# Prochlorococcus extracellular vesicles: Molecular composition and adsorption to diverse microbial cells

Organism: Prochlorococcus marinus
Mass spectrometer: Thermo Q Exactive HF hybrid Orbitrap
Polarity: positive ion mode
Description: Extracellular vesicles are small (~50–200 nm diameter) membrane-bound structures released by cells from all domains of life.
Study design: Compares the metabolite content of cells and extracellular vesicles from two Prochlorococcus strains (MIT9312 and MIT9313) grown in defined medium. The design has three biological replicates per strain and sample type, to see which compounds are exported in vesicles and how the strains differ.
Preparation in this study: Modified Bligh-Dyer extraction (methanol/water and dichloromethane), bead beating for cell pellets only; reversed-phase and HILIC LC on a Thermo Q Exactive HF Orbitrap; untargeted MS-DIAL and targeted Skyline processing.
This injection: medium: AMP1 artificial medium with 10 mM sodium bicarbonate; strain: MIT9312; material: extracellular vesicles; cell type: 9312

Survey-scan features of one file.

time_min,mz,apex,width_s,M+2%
2.37,265.189,2.9e5,36,-
2.37,437.236,2.8e5,7,-
2.37,453.210,2.4e5,6,-
2.37,535.234,9.4e4,10,-
2.37,415.254,8.3e4,4,-
2.37,185.081,7.7e4,6,-
2.37,141.547,5.6e4,13,-
2.37,99.067,5.6e4,23,-
2.37,318.900,4.9e4,7,-
2.37,168.077,4.4e4,17,-
2.39,230.248,3.1e5,8,-
2.39,314.181,2.0e5,6,-
2.39,142.119,1.6e5,12,-
2.39,142.122,1.3e5,6,-
2.39,153.091,1.1e5,33,-
2.39,436.152,9.3e4,28,-
2.39,253.923,8.3e4,24,-
2.39,281.163,8.0e4,30,-
2.39,245.076,6.5e4,4,-
2.39,191.093,5.0e4,13,-
2.39,365.136,4.6e4,14,-
2.41,393.209,4.3e5,7,-
2.41,409.183,3.4e5,7,-
2.41,371.227,2.2e5,6,-
2.41,218.139,2.2e5,8,-
2.41,223.094,1.4e5,9,-
2.41,201.112,1.1e5,5,-
2.41,319.137,9.6e4,4,-
2.41,295.238,9.0e4,8,-
2.41,262.165,7.7e4,7,-
2.41,125.060,6.8e4,7,-
2.41,216.123,5.5e4,16,-
2.41,157.097,5.2e4,20,-
2.41,208.170,5.2e4,19,-
2.42,272.185,2.8e5,8,-
2.42,86.097,4.5e4,9,-
2.44,266.223,4.4e5,49,-
2.44,126.091,2.7e5,7,-
2.44,154.123,2.3e5,7,-
2.44,163.123,1.6e5,8,-
2.44,152.107,9.8e4,8,-
2.44,115.123,6.5e4,17,-
2.44,141.077,6.0e4,16,-
2.44,130.065,5.7e4,75,-
2.44,96.922,5.2e4,7,-
2.45,229.191,2.9e5,23,-
2.45,181.122,2.5e5,8,-
2.45,245.186,1.6e5,41,-
2.45,300.181,1.6e5,14,-
2.45,384.223,1.5e5,8,-
2.45,251.173,1.4e5,23,-
2.45,489.141,1.1e5,9,-
2.45,275.110,1.1e5,7,-
2.45,253.128,7.0e4,4,-
2.45,293.222,6.8e4,5,-
2.45,169.980,6.7e4,18,-
2.45,183.143,6.1e4,81,-
2.45,150.066,5.9e4,26,-
2.45,163.112,5.9e4,5,-
2.45,485.189,5.7e4,5,-
2.45,94.930,4.9e4,5,-
2.45,178.109,4.8e4,17,-
2.45,120.081,4.3e4,7,-
2.47,316.175,3.2e5,9,-
2.47,405.200,2.4e5,123,-
2.47,288.180,1.5e5,10,-
2.47,270.155,1.4e5,6,-
2.47,212.164,1.4e5,22,-
2.47,235.118,1.4e5,5,-
2.47,224.068,5.1e4,11,-
2.49,281.222,1.8e5,8,-
2.49,98.097,1.1e5,16,-
2.49,252.207,9.9e4,44,-
2.49,209.138,6.4e4,6,-
2.49,113.082,6.3e4,26,-
2.49,780.492,5.3e4,9,-
2.49,139.050,4.7e4,17,-
2.50,134.063,3.9e5,7,-
2.50,214.141,8.3e4,5,-
2.50,287.183,5.1e4,6,-
2.52,250.165,7.7e4,11,-
2.52,116.071,7.5e4,26,-
2.53,230.140,2.6e5,32,-
2.53,299.147,1.2e5,10,-
2.53,229.105,5.4e4,6,-
2.53,119.049,5.1e4,4,-
2.53,103.956,5.0e4,7,-
2.55,353.936,6.6e5,23,-
2.55,355.934,3.1e5,18,-
2.55,229.141,2.4e5,8,-
2.55,301.285,2.2e5,7,-
2.55,233.915,1.4e5,10,-
2.55,235.913,1.2e5,10,-
2.55,340.196,1.2e5,8,-
2.55,215.175,1.1e5,8,-
2.55,460.218,6.5e4,4,-
2.55,421.173,6.0e4,22,-
2.55,345.152,5.8e4,5,-
2.55,237.157,5.3e4,6,-
2.55,496.041,5.1e4,7,-
2.56,231.084,1.9e5,6,-
2.56,191.091,1.8e5,6,-
2.56,340.182,1.6e5,8,-
2.56,494.042,1.3e5,13,-
2.56,226.128,7.7e4,4,-
2.56,332.206,7.1e4,5,-
2.58,196.133,1.5e5,5,-
2.58,267.207,1.1e5,8,-
2.58,186.149,8.4e4,8,-
2.58,98.061,5.8e4,42,-
2.58,414.989,5.7e4,7,-
2.58,165.102,5.6e4,13,-
2.59,246.206,3.0e5,8,-
2.59,215.125,2.9e5,8,-
2.59,218.982,2.7e5,4,-
2.59,216.159,2.4e5,7,-
2.59,337.105,1.5e5,6,-
2.59,311.185,1.5e5,7,-
2.59,160.097,7.9e4,10,-
2.59,238.191,6.6e4,6,-
2.59,240.171,6.5e4,10,-
2.59,287.147,5.9e4,8,-
2.61,242.079,6.7e5,5,-
2.61,244.034,5.8e5,5,-
2.61,203.008,4.6e5,5,-
2.61,239.079,4.1e5,5,-
2.61,226.084,4.1e5,5,-
2.61,484.186,3.9e5,7,-
2.61,188.201,3.0e5,6,-
2.61,489.142,1.7e5,7,-
2.61,490.286,1.1e5,4,-
2.63,177.112,6.3e5,5,-
2.63,221.017,5.8e5,4,-
2.63,301.126,3.4e5,5,-
2.63,89.060,3.4e5,7,-
2.63,298.041,2.9e5,4,-
2.63,223.015,2.7e5,4,-
2.63,174.113,2.7e5,7,-
2.63,204.123,2.3e5,7,-
2.63,295.154,1.6e5,6,-
2.63,211.094,1.5e5,5,-
2.63,180.102,1.5e5,11,-
2.63,176.128,1.3e5,6,-
2.63,175.108,9.4e4,4,-
2.63,97.065,9.0e4,15,-
2.63,335.158,8.3e4,38,-
2.63,232.154,8.3e4,11,-
2.63,241.105,7.6e4,8,-
2.63,115.076,7.5e4,7,-
2.63,107.071,7.5e4,7,-
2.63,154.086,7.4e4,44,-
2.63,184.133,7.3e4,32,-
2.63,167.118,6.3e4,32,-
2.63,135.080,5.2e4,7,-
2.64,156.102,6.6e5,4,-
2.64,200.145,5.3e5,4,-
2.64,102.092,5.3e5,6,-
2.64,446.260,4.0e5,4,-
2.64,127.056,3.8e5,3,-
2.64,208.154,3.5e5,5,-
2.64,123.081,3.4e5,4,-
2.64,402.233,2.8e5,4,-
2.64,323.089,2.6e5,6,-
2.64,138.091,2.5e5,10,-
2.64,261.121,2.2e5,5,-
2.64,296.170,2.2e5,4,-
2.64,285.132,2.2e5,4,-
2.64,128.107,1.8e5,7,-
2.64,183.113,1.8e5,9,-
2.64,158.118,1.7e5,7,-
2.64,121.101,1.7e5,4,-
2.64,260.185,1.4e5,4,-
2.64,346.186,1.3e5,4,-
2.64,172.097,1.3e5,5,-
2.64,133.076,1.2e5,6,-
2.64,264.145,8.7e4,6,-
2.64,200.128,8.7e4,7,-
2.64,129.102,8.7e4,32,-
2.64,809.534,7.7e4,5,-
2.64,155.118,7.7e4,35,-
2.64,302.159,7.6e4,6,-
2.64,123.117,7.4e4,8,-
2.64,125.096,6.6e4,8,-
2.64,84.081,5.7e4,14,-
2.66,402.212,5.7e5,4,-
2.66,716.531,4.8e5,5,-
2.66,721.486,3.4e5,5,-
2.66,358.207,3.3e5,4,-
2.66,323.110,3.3e5,4,-
2.66,210.160,2.9e5,4,-
2.66,187.144,2.9e5,4,-
2.66,371.363,2.8e5,4,-
2.66,272.295,2.7e5,41,-
2.66,314.181,2.7e5,3,-
2.66,285.242,2.5e5,5,-
2.66,170.117,2.5e5,7,-
2.66,211.144,2.2e5,5,-
2.66,124.076,1.9e5,10,-
2.66,166.086,1.9e5,5,-
2.66,318.191,1.7e5,7,-
2.66,144.102,1.7e5,10,-
2.66,209.126,1.7e5,6,-
2.66,218.175,1.4e5,12,-
2.66,110.060,1.2e5,25,-
2.66,279.207,1.1e5,5,-
2.66,311.258,1.1e5,5,-
2.66,138.055,9.9e4,9,-
2.66,170.129,9.1e4,43,-
2.66,210.112,8.5e4,15,-
2.66,198.112,8.5e4,19,-
2.66,227.139,8.4e4,14,-
2.66,162.112,8.2e4,5,-
2.66,124.112,8.1e4,43,-
2.66,147.092,8.0e4,5,-
2.66,245.150,7.4e4,11,-
2.66,95.044,7.4e4,26,-
2.66,212.128,7.3e4,7,-
2.66,142.086,7.2e4,37,-
2.66,739.475,6.6e4,5,-
2.66,406.203,6.2e4,32,-
2.66,213.123,5.1e4,38,-
2.67,288.144,4.3e5,6,-
2.67,168.113,3.7e5,8,-
2.67,87.092,1.6e5,11,-
2.67,186.222,1.3e5,136,-
2.67,407.374,1.3e5,9,-
2.67,276.144,1.1e5,7,-
2.67,169.097,1.0e5,25,-
2.67,196.144,9.5e4,6,-
2.67,134.118,9.4e4,9,-
2.67,239.164,6.1e4,19,-
2.67,182.129,5.3e4,33,-
2.67,200.164,5.1e4,27,-
2.69,100.076,4.8e5,35,-
2.69,141.547,6.8e4,67,-
2.69,192.062,5.8e4,24,-
2.71,119.082,2.7e5,9,-
2.71,565.325,1.8e5,8,-
2.71,151.035,7.9e4,21,-
2.71,142.948,7.6e4,67,-
2.71,275.091,7.3e4,28,-
2.71,140.682,7.1e4,86,-
2.71,94.546,6.9e4,25,-
2.71,97.992,4.8e4,25,-
2.72,127.087,4.6e5,42,-
2.72,449.147,2.5e5,36,-
2.72,208.181,6.6e4,24,-
2.72,173.128,6.5e4,10,-
2.72,84.058,4.5e4,25,-
2.72,274.057,4.3e4,17,-
2.74,164.930,1.2e5,35,-
2.74,96.081,9.3e4,117,-
2.74,122.007,8.7e4,42,-
2.74,216.123,8.5e4,17,-
2.74,436.152,7.2e4,17,-
2.74,98.080,6.5e4,20,-
2.74,183.975,5.0e4,21,-
2.74,184.108,4.5e4,78,-
2.74,186.912,4.3e4,39,-
2.74,89.080,4.2e4,94,-
2.75,127.062,2.8e5,108,-
2.75,181.097,1.2e5,19,-
2.75,104.107,6.1e4,53,-
2.75,421.173,6.1e4,30,-
2.75,226.936,5.3e4,24,-
2.75,247.167,4.7e4,13,-
2.77,253.128,1.2e5,11,-
2.77,186.944,1.2e5,30,-
2.77,270.155,1.2e5,9,-
2.77,275.110,8.8e4,10,-
2.77,198.124,4.8e4,19,-
2.77,162.103,4.7e4,23,-
2.79,163.033,8.0e4,61,-
2.79,220.925,4.7e4,208,-
2.79,194.997,4.7e4,127,-
2.80,105.066,5.0e4,168,-
2.80,161.999,4.2e4,26,-
2.82,124.041,1.1e5,26,-
2.82,239.223,4.9e4,14,-
2.82,192.124,4.6e4,21,-
2.82,120.081,4.4e4,35,-
2.85,259.255,6.1e4,24,-
2.85,91.030,4.6e4,214,-
2.87,190.144,4.7e5,24,-
2.87,262.201,7.8e4,12,-
2.88,148.133,4.7e4,49,-
2.88,160.097,4.3e4,26,-
2.90,588.456,6.3e4,157,-
2.90,91.051,5.3e4,46,-
2.90,252.025,5.3e4,52,-
2.90,180.138,4.7e4,53,-
2.90,182.092,4.7e4,29,-
2.90,167.079,4.7e4,15,-
2.90,206.104,4.6e4,10,-
2.93,240.179,2.1e5,36,-
2.93,103.098,5.2e4,37,-
2.96,96.045,1.5e5,149,-
2.96,319.895,5.0e4,47,-
2.96,406.203,4.3e4,82,-
2.96,183.073,4.3e4,12,-
2.98,143.114,7.3e4,198,-
2.98,166.975,6.2e4,60,-
2.98,199.119,4.9e4,12,-
3.01,334.022,4.8e4,29,-
3.04,124.041,8.3e4,12,-
3.13,492.324,4.4e4,57,-
3.14,172.153,7.1e4,58,-
3.17,340.882,4.2e4,15,-
3.24,87.092,3.3e5,5,-
3.25,147.959,6.1e4,50,-
3.25,290.884,5.3e4,91,-
3.29,208.154,6.6e5,34,-
3.29,97.040,8.8e4,20,-
3.30,184.920,6.7e4,49,-
3.35,139.076,4.4e4,22,-
3.37,209.158,6.1e4,36,-
3.37,124.041,6.1e4,12,-
3.38,143.154,1.2e5,107,-
3.38,341.037,4.5e4,47,-
3.48,188.128,5.0e5,20,-
3.48,112.076,9.7e4,26,-
3.48,200.165,5.5e4,18,-
3.48,94.546,4.4e4,49,-
3.51,131.090,4.4e4,24,-
3.54,377.004,1.0e5,254,-
3.56,124.041,6.0e4,12,-
3.59,148.097,4.2e5,29,-
3.59,314.180,5.3e4,22,-
3.63,340.020,4.8e4,9,-
3.64,142.119,1.6e5,10,-
3.67,432.238,6.8e4,300,-
3.67,191.029,5.1e4,18,-
3.74,121.040,8.0e4,29,-
3.75,129.070,4.5e4,7,-
3.87,160.097,4.2e4,60,-
3.88,142.119,1.6e5,7,-
3.88,288.144,1.3e5,24,-
3.88,392.292,5.7e4,98,-
3.91,124.041,6.0e4,24,-
3.91,194.128,4.4e4,75,-
3.91,84.058,4.2e4,44,-
3.93,162.112,1.1e5,34,-
3.95,270.155,7.2e4,19,-
3.96,284.331,4.3e4,21,-
3.98,142.061,4.3e4,167,-
4.01,253.128,9.3e4,17,-
4.03,223.977,1.1e5,330,-
4.03,275.110,5.8e4,20,-
4.03,279.019,5.0e4,14,-
4.03,326.899,4.2e4,26,-
4.04,365.207,4.5e4,249,-
4.07,452.395,8.0e4,185,-
4.09,174.113,5.2e4,46,-
4.14,124.041,6.4e4,21,-
4.15,127.062,3.7e5,111,-
4.15,142.119,1.6e5,17,-
4.22,116.071,1.0e5,26,-
4.22,420.006,4.5e4,18,-
4.25,239.139,4.8e5,343,-
4.25,225.029,1.2e5,14,-
4.25,228.058,4.4e4,12,-
4.27,119.082,3.5e5,27,-
4.27,148.993,2.9e5,20,-
4.27,192.944,1.8e5,17,-
4.27,277.922,1.5e5,17,-
4.27,362.900,1.2e5,16,-
4.27,168.025,7.5e4,16,-
4.27,444.271,6.9e4,30,-
4.28,209.052,3.6e5,15,14
4.28,92.037,7.8e4,356,-
4.28,573.988,5.1e4,16,-
4.30,107.967,4.6e5,20,-
4.30,404.032,1.6e5,22,-
4.30,276.196,1.3e5,331,-
4.30,199.157,1.1e5,7,-
4.30,293.896,5.6e4,15,-
4.30,530.142,5.2e4,58,-
4.30,124.041,4.7e4,9,-
4.30,273.298,4.3e4,142,-
4.31,319.055,2.6e5,27,-
4.31,489.010,1.0e5,19,-
4.31,390.348,7.7e4,9,-
4.31,260.186,7.1e4,17,-
4.31,447.877,5.4e4,14,-
4.31,263.248,4.9e4,34,-
4.31,208.918,4.6e4,17,-
4.33,200.164,1.1e5,6,-
4.33,407.375,1.0e5,9,-
4.33,123.941,9.1e4,20,-
4.33,190.020,4.5e4,14,-
4.36,181.127,2.3e5,7,-
4.36,238.167,1.1e5,7,-
4.36,164.101,7.2e4,6,-
4.36,315.300,6.7e4,6,-
4.36,251.212,6.1e4,7,-
4.36,174.149,4.3e4,7,-
4.38,186.222,1.7e5,102,-
4.38,241.227,9.9e4,6,-
4.38,220.170,9.4e4,359,-
4.38,332.186,4.8e4,124,-
